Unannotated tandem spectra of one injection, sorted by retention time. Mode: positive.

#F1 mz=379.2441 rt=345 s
(98.0593,10.5%) (173.0930,7.5%) (195.1189,4.1%) (234.0778,4.9%) (249.1448,8.6%) (299.2977,5.2%) (319.0055,4.5%) (321.0953,7.9%) (331.0814,9.7%) (343.1609,4.5%) (346.0266,7.9%) (357.1073,6.0%) (377.1101,6.4%) (379.2445,100.0%)

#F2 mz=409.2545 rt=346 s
(204.0389,8.0%) (222.1377,12.2%) (239.0630,6.5%) (247.1222,8.4%) (269.1727,8.8%) (275.1826,5.0%) (312.9404,6.9%) (324.1462,13.0%) (358.1572,7.6%) (363.1625,9.9%) (392.8498,7.3%) (407.2435,9.9%) (409.2545,100.0%)

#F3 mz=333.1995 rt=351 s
(149.0522,4.4%) (171.1205,4.9%) (173.1017,8.4%) (221.1150,3.3%) (223.0897,3.7%) (262.8701,11.0%) (265.8417,4.0%) (286.2628,4.0%) (296.0241,4.9%) (301.1616,5.6%) (307.1366,4.4%) (331.2030,2.6%) (331.2399,4.2%) (333.2026,100.0%)

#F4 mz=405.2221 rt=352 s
(158.9170,8.7%) (177.0522,7.0%) (229.0436,6.7%) (239.1160,11.2%) (252.0299,6.1%) (261.1056,7.8%) (275.1115,10.1%) (281.1039,8.9%) (294.1252,7.3%) (295.0393,6.1%) (314.9573,8.4%) (315.8916,8.4%) (333.0049,8.7%) (367.1849,10.1%) (373.0899,19.8%) (385.1905,6.7%) (403.2088,8.7%) (405.2259,100.0%)

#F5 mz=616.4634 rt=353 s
(83.0825,22.9%) (115.0331,24.6%) (117.0913,100.0%) (125.0940,21.2%) (133.0981,22.9%) (167.0588,22.0%) (175.1302,71.2%) (177.0215,20.3%) (256.9688,23.7%) (270.1328,27.1%) (323.1308,37.3%) (327.1685,23.7%) (478.0829,22.0%) (498.1606,36.5%) (536.5790,23.7%) (546.8419,25.4%) (599.4006,26.3%) (599.4440,70.4%)

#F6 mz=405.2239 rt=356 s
(143.9537,3.2%) (188.0194,4.2%) (189.0176,4.6%) (203.1030,4.0%) (265.1514,3.9%) (278.9579,3.7%) (301.0883,3.9%) (315.1454,4.8%) (327.1637,3.0%) (338.9470,3.3%) (343.0510,3.3%) (354.0559,3.3%) (375.0854,4.8%) (377.0742,3.2%) (388.9337,3.0%) (391.7367,3.6%) (403.1404,6.9%) (405.2235,100.0%)

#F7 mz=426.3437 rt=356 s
(117.0888,31.8%) (133.0842,11.8%) (135.0977,9.5%) (175.1294,39.8%) (191.0163,9.5%) (233.1740,19.9%) (286.0555,13.7%) (291.2090,9.5%) (301.0725,38.4%) (315.0475,10.0%) (316.0621,10.4%) (329.0602,73.4%) (330.0746,92.9%) (344.9736,11.4%) (349.2567,9.5%) (362.0796,12.3%) (409.3128,100.0%) (410.3151,11.4%)

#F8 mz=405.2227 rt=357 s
(152.9720,3.9%) (159.0298,3.7%) (258.0413,3.4%) (317.0263,6.6%) (323.1442,3.3%) (330.0752,4.9%) (332.0530,5.9%) (342.0607,3.4%) (347.0719,12.1%) (348.0749,7.7%) (357.0569,8.2%) (367.1611,4.7%) (375.0673,18.4%) (376.0849,4.3%) (389.0868,4.5%) (390.0899,8.0%) (393.1818,3.6%) (405.2215,100.0%)

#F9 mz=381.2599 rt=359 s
(135.1126,8.0%) (153.0668,6.3%) (169.0458,6.9%) (169.1189,8.3%) (189.0878,4.7%) (191.0252,6.1%) (206.9288,5.2%) (229.0215,9.4%) (237.0754,7.2%) (271.1490,9.6%) (293.2140,5.0%) (302.9480,8.3%) (304.0436,5.5%) (320.2376,10.5%) (365.2293,3.9%) (379.2420,16.5%) (379.2719,4.7%) (381.2621,100.0%)

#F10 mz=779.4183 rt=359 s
(153.0478,3.2%) (167.0917,3.7%) (225.0724,3.2%) (227.1287,3.0%) (287.1672,5.0%) (368.6832,3.2%) (381.2525,4.8%) (465.1939,3.0%) (469.1941,5.5%) (480.3057,3.2%) (551.2817,5.1%) (552.2740,3.7%) (617.3714,3.5%) (640.0267,3.7%) (693.9876,5.2%) (777.4124,4.0%) (777.4585,3.3%) (779.4172,100.0%)

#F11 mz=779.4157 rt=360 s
(122.1105,5.7%) (225.1116,6.5%) (228.1005,8.4%) (234.0702,6.8%) (243.0812,10.6%) (267.1550,5.5%) (268.0131,6.1%) (332.2371,5.5%) (388.0024,5.5%) (397.1772,5.9%) (469.2074,16.4%) (470.2074,6.3%) (480.2737,6.3%) (542.3981,6.1%) (759.2499,8.2%) (776.3948,5.7%) (777.4074,12.9%) (779.4191,100.0%)

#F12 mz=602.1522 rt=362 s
(117.0926,21.3%) (169.0112,9.6%) (171.1167,8.6%) (197.0046,8.6%) (223.1559,12.1%) (289.1255,9.6%) (333.2286,8.6%) (339.9628,8.3%) (341.0620,13.7%) (347.1589,8.9%) (359.0704,21.7%) (389.1201,100.0%) (390.1243,21.7%) (402.0203,8.0%) (405.0574,8.0%) (406.1851,8.0%) (430.0227,16.6%) (474.0359,9.2%)

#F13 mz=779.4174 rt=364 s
(211.1261,3.4%) (342.0007,4.5%) (364.0905,4.0%) (371.0379,3.8%) (389.1212,5.5%) (423.2088,3.9%) (425.1214,4.7%) (469.2047,11.5%) (480.3002,4.3%) (487.4714,3.6%) (492.5183,3.9%) (551.2190,6.9%) (587.3006,4.3%) (659.0894,4.5%) (735.3680,3.6%) (776.5295,3.5%) (777.4155,6.5%) (779.4180,100.0%)

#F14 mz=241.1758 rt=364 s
(81.0298,100.0%) (125.0181,6.5%) (133.0850,8.8%) (139.0746,24.9%) (140.0609,7.8%) (142.0582,7.4%) (150.0529,9.2%) (153.0871,14.3%) (209.1026,8.3%) (220.0917,16.1%) (222.9338,7.8%) (232.9663,7.4%)

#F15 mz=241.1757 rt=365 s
(81.0299,100.0%) (107.0833,5.5%) (110.0697,5.8%) (111.0712,6.8%) (139.0706,56.0%) (142.0503,12.9%) (142.0558,12.6%) (153.0888,35.0%) (154.0905,17.5%) (159.9649,3.9%) (160.0678,4.5%) (175.0856,8.7%) (183.1380,24.6%) (185.1144,6.5%) (186.9980,7.8%) (211.1243,4.5%) (215.0237,5.8%) (241.1771,27.2%)

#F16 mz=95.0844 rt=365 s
(93.2922,11.0%) (95.0850,100.0%)

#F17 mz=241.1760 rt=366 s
(81.0303,100.0%) (99.0388,8.5%) (139.0739,12.7%) (142.0571,9.2%) (153.0851,31.7%) (160.0698,9.9%) (163.0667,4.6%) (169.1076,5.3%) (183.1378,14.8%) (191.1776,10.9%) (211.1319,6.3%) (241.1777,9.9%)

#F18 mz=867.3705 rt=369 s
(149.0131,5.5%) (159.1171,5.9%) (239.1312,6.3%) (283.0451,4.4%) (437.1916,6.5%) (453.1628,100.0%) (453.2138,8.8%) (454.0935,4.8%) (454.1679,23.3%) (455.1548,13.9%) (455.1903,6.9%) (519.2833,5.7%) (547.2164,4.6%) (583.1902,5.9%) (687.2996,5.0%) (702.7916,4.8%) (715.0027,5.0%) (852.4205,5.7%)

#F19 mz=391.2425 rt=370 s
(149.1293,3.9%) (185.0505,4.5%) (206.9995,7.9%) (227.0701,4.1%) (267.0380,5.0%) (325.0468,4.1%) (327.0908,4.6%) (342.0622,6.8%) (343.0508,4.1%) (345.9694,4.6%) (349.1898,3.9%) (359.0739,16.4%) (360.0663,5.5%) (361.1118,4.6%) (374.0916,4.3%) (382.1625,3.9%) (389.1177,51.0%) (391.2436,100.0%)

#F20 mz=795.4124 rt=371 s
(135.1166,13.3%) (158.1343,14.0%) (165.0608,11.6%) (229.0797,11.6%) (243.0498,11.6%) (257.1537,15.0%) (301.0861,24.6%) (349.1647,12.0%) (351.1849,13.0%) (373.1099,22.9%) (386.1903,14.3%) (541.2275,29.6%) (641.3106,14.0%) (705.3481,12.3%) (710.3477,22.9%) (793.4128,12.3%) (793.4377,12.6%) (795.4118,100.0%)

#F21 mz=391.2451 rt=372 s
(191.0218,10.2%) (230.0410,6.5%) (256.9958,5.4%) (278.9603,6.5%) (285.0445,6.8%) (289.0709,6.0%) (300.0449,5.1%) (322.8722,7.4%) (324.8436,5.7%) (352.9391,6.8%) (355.0766,8.5%) (359.0729,19.9%) (360.0743,9.9%) (374.0956,10.5%) (377.1110,5.4%) (389.1217,92.9%) (389.6861,5.4%) (391.2464,100.0%)

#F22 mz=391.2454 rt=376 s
(144.0680,3.8%) (149.0083,2.9%) (162.1692,3.1%) (174.0232,4.6%) (234.1181,4.4%) (285.0840,4.4%) (298.9075,3.5%) (300.1156,3.3%) (313.0745,2.9%) (331.0941,3.1%) (341.0638,4.3%) (359.0740,17.9%) (374.1052,4.4%) (374.1382,4.6%) (375.2066,3.2%) (389.1222,41.3%) (389.2594,2.9%) (391.2460,100.0%)

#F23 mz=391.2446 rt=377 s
(175.0393,6.1%) (177.1289,3.3%) (225.0337,2.9%) (227.0562,3.0%) (264.1906,3.5%) (301.0552,2.8%) (328.0907,8.2%) (328.2237,3.4%) (331.0804,5.8%) (341.0604,3.0%) (345.1465,3.3%) (346.1902,3.0%) (357.0796,2.8%) (359.0702,6.3%) (371.0358,3.7%) (375.1168,3.8%) (389.1213,38.0%) (391.2440,100.0%)

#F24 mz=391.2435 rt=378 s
(172.0631,9.6%) (218.1455,10.0%) (219.0769,10.0%) (219.1049,10.9%) (247.2065,10.9%) (265.1228,10.0%) (286.9410,9.6%) (289.0002,14.4%) (297.1411,11.8%) (303.9212,9.2%) (315.1685,15.7%) (338.1909,10.0%) (341.0634,11.8%) (351.0871,10.9%) (352.1419,9.6%) (359.0755,26.2%) (389.1211,100.0%) (389.6897,11.8%)

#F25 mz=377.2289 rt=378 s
(123.1152,5.9%) (183.0420,5.0%) (229.9229,9.5%) (230.9991,10.1%) (233.1866,6.2%) (245.0901,5.9%) (278.1053,5.6%) (300.8532,8.0%) (300.9193,5.3%) (342.0490,5.9%) (345.0518,8.3%) (346.9516,8.9%) (363.2696,6.5%) (375.1033,10.4%) (377.2292,100.0%)

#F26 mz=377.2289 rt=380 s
(107.0802,11.5%) (178.0574,9.3%) (224.0595,7.0%) (227.9602,7.5%) (241.0101,11.9%) (256.9032,9.7%) (264.0716,8.8%) (282.0947,15.0%) (293.9733,10.1%) (317.0612,7.9%) (337.1832,7.5%) (342.0702,8.4%) (345.0842,10.1%) (360.0773,8.8%) (361.6679,15.4%) (375.1099,7.9%) (375.2165,14.5%) (377.2298,100.0%)

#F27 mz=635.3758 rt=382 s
(140.0770,8.1%) (172.9460,7.4%) (253.1701,5.8%) (269.1343,11.6%) (325.1546,6.5%) (349.1890,6.8%) (389.1277,9.0%) (389.2316,6.8%) (474.0553,7.4%) (507.2122,11.9%) (561.0683,6.1%) (591.3707,6.8%) (597.0305,8.4%) (601.3440,8.7%) (633.3098,8.1%) (633.3568,17.7%) (633.3981,12.3%) (635.3753,100.0%)

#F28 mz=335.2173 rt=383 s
(125.0931,9.2%) (151.0617,11.4%) (153.1415,4.0%) (223.0104,9.6%) (233.9555,11.0%) (258.9657,8.1%) (262.0779,8.5%) (264.9350,9.2%) (273.1791,9.9%) (301.1839,8.8%) (305.2060,9.9%) (307.0613,6.2%) (333.1536,7.4%) (335.2143,100.0%)

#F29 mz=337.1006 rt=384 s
(133.0589,5.1%) (140.9956,6.2%) (162.9661,6.0%) (169.0134,4.3%) (247.1239,5.1%) (247.1486,5.6%) (263.9777,6.4%) (264.0825,4.9%) (267.0399,3.9%) (277.2060,4.7%) (281.0110,4.9%) (284.0525,7.3%) (309.2748,4.7%) (323.2174,4.3%) (324.1307,4.3%) (335.1625,5.6%) (335.2253,19.5%) (337.1043,100.0%)

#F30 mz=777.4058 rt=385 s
(210.9166,6.2%) (219.1268,5.1%) (228.1269,5.6%) (240.1791,5.4%) (287.1277,5.8%) (347.1712,5.1%) (366.2296,5.8%) (374.0651,6.7%) (389.1245,6.5%) (469.2049,8.5%) (522.8120,5.1%) (560.8046,6.7%) (566.6107,5.1%) (577.1351,5.1%) (584.1313,5.1%) (661.3011,5.4%) (687.6351,5.6%) (777.4045,100.0%)

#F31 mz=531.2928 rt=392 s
(87.0800,11.9%) (119.0272,6.7%) (133.0907,15.2%) (147.0847,7.2%) (155.1024,5.6%) (169.1217,6.5%) (223.1346,5.8%) (266.8275,6.3%) (318.0566,6.3%) (343.1191,6.3%) (347.9299,5.6%) (398.0770,6.9%) (401.1242,5.6%) (433.0859,6.3%) (441.1797,5.6%) (490.1690,6.0%) (515.3480,5.8%) (531.2933,100.0%)

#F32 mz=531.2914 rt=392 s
(80.9473,3.3%) (130.0840,2.9%) (150.8890,2.8%) (193.1393,3.1%) (203.0636,2.5%) (247.1030,2.8%) (247.1322,6.6%) (285.1622,4.0%) (303.1486,5.1%) (303.1776,3.0%) (304.0522,2.5%) (307.1456,5.0%) (415.2263,2.5%) (465.0911,2.9%) (477.7299,3.4%) (485.2496,4.9%) (515.3519,11.0%) (531.2949,100.0%)

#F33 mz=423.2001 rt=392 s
(117.0867,11.0%) (151.0734,11.4%) (184.9803,12.1%) (195.0937,8.1%) (210.0832,7.0%) (229.0731,6.2%) (229.1513,15.8%) (267.1269,8.5%) (288.0806,6.6%) (335.0134,6.6%) (344.8977,9.2%) (350.6801,9.2%) (369.1389,5.9%) (407.3208,6.2%) (411.0116,11.4%) (417.1865,5.9%) (421.2487,5.1%) (423.1981,100.0%)

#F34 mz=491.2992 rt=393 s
(133.0833,3.5%) (151.0058,3.7%) (171.0792,3.7%) (178.1216,4.5%) (207.1387,4.6%) (267.1592,3.7%) (281.1748,3.7%) (354.9518,4.1%) (359.1961,7.1%) (398.7935,5.5%) (440.2478,5.5%) (470.9745,3.7%) (472.3223,4.0%) (473.2964,10.3%) (476.1485,3.8%) (488.3627,4.0%) (489.2723,5.5%) (489.3378,100.0%)

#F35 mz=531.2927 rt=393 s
(87.0722,2.7%) (127.0149,3.3%) (140.0643,2.8%) (141.0897,3.3%) (203.1649,3.1%) (225.1425,3.4%) (233.1915,3.6%) (247.1538,3.2%) (252.1308,5.2%) (269.1354,2.9%) (270.1150,2.8%) (304.1561,2.8%) (317.0580,2.9%) (496.2852,2.8%) (515.3649,3.9%) (516.3525,4.8%) (529.2612,3.4%) (531.2875,100.0%)

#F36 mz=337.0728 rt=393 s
(145.0252,6.7%) (163.0480,6.2%) (188.0219,8.0%) (210.0329,4.9%) (221.9209,5.7%) (278.9465,3.4%) (281.1230,6.4%) (283.0306,4.6%) (296.0136,5.7%) (319.1903,4.1%) (335.1966,3.6%) (337.0722,100.0%)

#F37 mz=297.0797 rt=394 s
(91.0584,13.8%) (93.0363,13.8%) (207.0360,28.9%) (214.0071,14.5%) (225.0468,56.6%) (227.0230,66.0%) (229.0063,28.9%) (230.9929,17.6%) (264.9960,13.2%) (266.9970,100.0%) (267.0952,13.2%) (277.2169,39.0%) (279.1749,20.8%) (281.0547,42.1%) (283.0287,81.2%) (284.0276,15.1%) (285.0128,15.1%) (297.0837,52.8%)

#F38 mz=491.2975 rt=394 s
(90.0605,9.9%) (90.9726,9.5%) (91.0572,13.0%) (133.1084,10.7%) (188.1411,14.2%) (207.1165,10.7%) (208.1421,16.6%) (269.1430,9.5%) (306.2865,10.3%) (342.9589,15.8%) (399.0380,13.0%) (429.0150,11.5%) (445.0693,9.5%) (471.3308,11.1%) (473.2709,23.7%) (488.3551,10.3%) (489.2877,13.8%) (489.3354,100.0%)

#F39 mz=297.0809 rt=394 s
(209.0098,7.8%) (218.9562,5.5%) (221.0187,5.8%) (225.0410,62.6%) (227.0324,9.1%) (229.0027,5.1%) (247.0179,7.8%) (248.9833,7.0%) (249.9875,7.8%) (265.0186,21.8%) (267.0007,75.6%) (267.9965,16.6%) (268.9970,5.8%) (281.0496,42.4%) (283.0267,100.0%) (284.0011,7.0%) (284.0260,23.8%) (297.0827,7.8%)

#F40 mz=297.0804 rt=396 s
(91.0560,9.3%) (148.9956,8.6%) (196.9744,8.9%) (209.0060,11.7%) (225.0408,54.3%) (227.0189,13.4%) (227.0483,10.0%) (250.9695,6.9%) (265.0178,20.8%) (266.9970,78.2%) (268.9980,11.5%) (278.8676,7.7%) (281.0215,11.0%) (281.0498,39.7%) (282.0500,8.6%) (283.0293,100.0%) (284.0294,39.7%) (297.0775,8.9%)

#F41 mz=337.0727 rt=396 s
(130.9701,3.8%) (148.9828,3.0%) (169.0187,3.9%) (195.0360,7.2%) (195.1350,3.3%) (211.9857,3.9%) (225.0134,3.8%) (225.0520,4.4%) (228.0450,3.9%) (247.0850,3.3%) (263.0038,5.9%) (280.9389,3.5%) (281.0381,3.2%) (293.0615,3.8%) (318.0119,3.6%) (322.9167,3.5%) (334.0595,5.4%) (337.0722,100.0%)

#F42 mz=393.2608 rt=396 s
(120.0961,9.2%) (207.0981,11.1%) (224.9963,16.1%) (252.0985,13.8%) (264.9121,8.8%) (273.0218,8.8%) (285.1013,16.6%) (301.1028,10.1%) (303.2452,10.1%) (316.0715,11.1%) (334.2425,13.8%) (338.2789,8.8%) (345.0798,14.7%) (371.0698,8.8%) (372.0575,21.2%) (375.6603,9.7%) (389.0688,9.2%) (393.2643,100.0%)

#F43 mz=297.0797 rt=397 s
(149.0152,14.1%) (210.9840,18.1%) (225.0410,60.0%) (226.0410,16.1%) (240.1486,12.2%) (247.0063,11.7%) (250.9384,11.2%) (258.0960,17.1%) (265.0172,27.3%) (266.9975,27.8%) (267.0273,14.1%) (281.0352,14.1%) (281.0643,20.5%) (282.0403,12.7%) (283.0273,100.0%) (284.0298,43.4%) (286.0198,12.7%) (297.0801,12.7%)

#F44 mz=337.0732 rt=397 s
(141.0178,7.5%) (163.0965,15.3%) (193.0866,10.2%) (213.0593,5.8%) (229.0456,6.8%) (262.9967,5.4%) (271.0152,7.5%) (277.0710,5.1%) (289.6897,12.2%) (294.9960,6.1%) (299.0596,6.8%) (335.2216,11.2%) (335.3106,4.1%) (337.0719,100.0%)

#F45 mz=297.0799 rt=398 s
(163.1273,72.6%) (165.1664,41.9%) (179.0138,54.8%) (189.0734,37.1%) (195.0262,48.4%) (207.1283,33.9%) (209.0059,35.5%) (225.0432,53.2%) (230.0081,35.5%) (265.0191,43.6%) (266.9998,100.0%) (279.2236,37.1%) (281.0322,38.7%) (281.0615,96.8%) (283.0961,45.2%) (283.2353,50.0%) (284.0318,70.9%) (293.9226,37.1%)

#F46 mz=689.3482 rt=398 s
(133.0823,7.2%) (277.1809,8.8%) (317.2500,6.3%) (406.0606,6.9%) (409.1737,8.2%) (419.4904,8.5%) (420.8271,7.6%) (425.1907,7.2%) (465.2109,16.4%) (466.2064,6.9%) (489.2729,6.6%) (518.5143,10.4%) (525.3634,6.9%) (573.1692,7.6%) (598.6121,9.1%) (643.0829,6.9%) (687.3903,6.9%) (689.3440,100.0%)

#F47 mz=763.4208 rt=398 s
(147.0876,12.4%) (269.0114,9.8%) (297.8536,11.7%) (377.1317,10.5%) (383.1134,11.1%) (425.0785,8.9%) (469.1987,18.1%) (521.1662,14.6%) (530.8036,9.8%) (533.1844,10.2%) (535.2841,11.7%) (551.2263,9.2%) (580.1337,9.2%) (743.8380,9.2%) (759.4675,10.5%) (760.4052,8.6%) (761.2350,23.8%) (763.4192,100.0%)

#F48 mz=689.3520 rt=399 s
(91.0516,13.6%) (119.0812,5.1%) (177.1088,4.9%) (180.0682,4.9%) (188.0264,5.9%) (281.1689,5.1%) (374.8351,4.7%) (375.1947,5.3%) (420.1685,6.9%) (421.8813,4.7%) (465.2174,10.5%) (466.2073,5.1%) (495.2958,5.9%) (518.6070,5.3%) (528.1379,5.7%) (534.8151,5.3%) (603.2218,5.9%) (689.3491,100.0%)

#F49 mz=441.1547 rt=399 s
(174.1000,10.4%) (181.0093,11.3%) (271.0608,9.1%) (283.0620,10.4%) (295.0564,10.0%) (311.9236,12.5%) (314.0416,16.9%) (315.0903,25.1%) (316.0744,9.5%) (326.1668,10.0%) (343.0397,10.0%) (343.0803,81.8%) (344.0894,100.0%) (345.0928,10.8%) (374.1101,13.0%) (395.2576,18.6%) (407.4914,10.4%) (441.1586,21.2%)

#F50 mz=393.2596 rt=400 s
(119.0746,8.1%) (140.0727,8.1%) (171.1053,14.1%) (193.0610,6.9%) (209.0101,12.5%) (211.1210,8.9%) (214.9164,6.0%) (277.0761,5.6%) (277.1375,12.5%) (309.0670,7.7%) (327.9912,10.9%) (336.1432,13.3%) (340.3155,6.0%) (351.8837,6.5%) (384.1205,16.1%) (391.1801,14.5%) (391.2145,10.5%) (393.2591,100.0%)

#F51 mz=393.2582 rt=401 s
(84.0537,12.0%) (154.9195,11.2%) (180.9722,7.2%) (205.0801,25.3%) (209.1105,8.0%) (246.9716,12.5%) (267.0914,11.2%) (273.1192,14.1%) (284.1843,7.6%) (289.1595,7.2%) (291.1394,7.6%) (300.1638,8.4%) (303.0124,7.6%) (318.9200,10.8%) (330.1557,10.8%) (333.0802,10.8%) (370.9046,6.4%) (393.2585,100.0%)

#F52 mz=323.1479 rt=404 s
(129.0548,8.8%) (135.1173,14.2%) (147.0523,21.6%) (161.1306,31.9%) (177.1264,100.0%) (178.1307,30.4%) (195.1277,8.3%) (240.9067,5.9%) (251.1760,7.4%) (267.0993,16.7%) (273.1272,6.9%) (285.0933,11.3%) (288.9896,8.8%) (312.0782,18.1%) (321.2235,13.7%)

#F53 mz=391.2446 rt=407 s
(127.0349,9.5%) (147.1158,9.5%) (157.9727,16.5%) (240.1534,15.3%) (247.0854,9.5%) (255.0233,9.1%) (280.0894,14.9%) (285.0951,11.6%) (297.1315,8.7%) (341.0578,14.5%) (349.1649,21.1%) (351.2527,12.4%) (352.9002,12.4%) (385.1809,11.2%) (389.1200,47.9%) (389.1792,15.7%) (389.2343,13.2%) (391.2444,100.0%)

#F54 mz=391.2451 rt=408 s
(199.1339,8.8%) (225.0850,7.6%) (242.0169,6.6%) (298.1664,7.1%) (300.0703,7.1%) (303.1089,7.3%) (313.0681,6.6%) (331.0869,6.1%) (332.1516,6.1%) (349.1508,14.4%) (350.1769,5.8%) (356.0850,9.3%) (372.0409,6.3%) (372.2238,10.1%) (389.0736,9.3%) (389.1214,50.2%) (389.1896,8.8%) (391.2402,100.0%)

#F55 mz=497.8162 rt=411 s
(89.0582,69.8%) (133.0832,85.3%) (147.0702,29.5%) (155.1000,29.5%) (175.1133,30.2%) (177.1122,100.0%) (188.1095,47.3%) (191.0974,35.7%) (221.1385,46.5%) (254.1461,69.0%) (265.1570,37.2%) (317.7080,30.2%) (323.7227,29.5%) (337.2423,31.8%) (349.1776,30.2%) (478.3110,61.2%) (481.2638,31.0%) (489.3078,49.6%)

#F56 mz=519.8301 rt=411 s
(89.0585,96.7%) (133.0836,100.0%) (147.0787,43.3%) (177.1087,72.2%) (188.1026,27.8%) (221.1365,37.8%) (243.1540,32.2%) (261.1387,23.3%) (324.2249,32.2%) (327.1955,33.3%) (349.1781,36.7%) (370.2361,36.1%) (415.2516,23.3%) (464.2186,28.9%) (481.2596,35.5%) (509.3398,50.5%) (511.3183,46.1%) (517.2751,28.9%)

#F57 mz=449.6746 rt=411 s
(84.0417,30.6%) (89.0588,21.9%) (130.0484,95.0%) (155.0818,15.6%) (177.0294,13.4%) (206.0769,11.2%) (239.1409,16.2%) (283.1107,10.6%) (315.0970,10.9%) (385.1526,11.2%) (398.1965,11.6%) (399.1173,10.9%) (412.1662,15.0%) (418.1637,11.9%) (433.2220,12.2%) (434.2994,15.6%) (441.1638,23.1%) (449.6745,100.0%)

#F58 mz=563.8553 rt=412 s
(89.0590,51.2%) (133.0834,100.0%) (166.0876,20.7%) (177.1106,47.7%) (199.1233,54.7%) (221.1367,50.8%) (233.0634,17.6%) (254.1429,24.2%) (265.1637,26.6%) (276.1539,23.0%) (327.2055,24.6%) (437.2354,17.6%) (481.2591,25.4%) (552.8679,45.7%) (553.3689,34.4%) (555.3465,32.0%) (555.8486,22.7%) (563.8506,29.3%)

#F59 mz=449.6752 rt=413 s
(76.0412,13.0%) (84.0482,8.7%) (130.0467,31.0%) (177.0287,15.1%) (243.0368,8.9%) (273.0956,10.4%) (282.0997,8.3%) (290.2219,7.6%) (325.1692,8.7%) (385.1502,12.3%) (395.1524,8.7%) (409.6553,8.9%) (412.1660,13.2%) (419.6700,9.3%) (434.1678,9.8%) (441.1620,34.4%) (443.2904,8.5%) (449.6749,100.0%)

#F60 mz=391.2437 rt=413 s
(93.0652,8.8%) (121.0309,14.5%) (169.0180,8.8%) (251.0986,11.0%) (285.0652,9.2%) (331.0873,13.6%) (333.2695,15.4%) (336.4139,10.1%) (343.0340,10.1%) (345.1691,9.2%) (347.1555,9.2%) (361.0103,11.8%) (368.0911,9.6%) (373.0925,10.5%) (374.0963,9.6%) (380.1770,11.0%) (389.1306,48.2%) (391.2406,100.0%)

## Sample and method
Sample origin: Citrus sinensis
Acquired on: maXis 4G
Extract: ethanol (100%)
Material: leaf
Data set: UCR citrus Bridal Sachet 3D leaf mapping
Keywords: citrus, orange, HLB, greening, leaf
Repository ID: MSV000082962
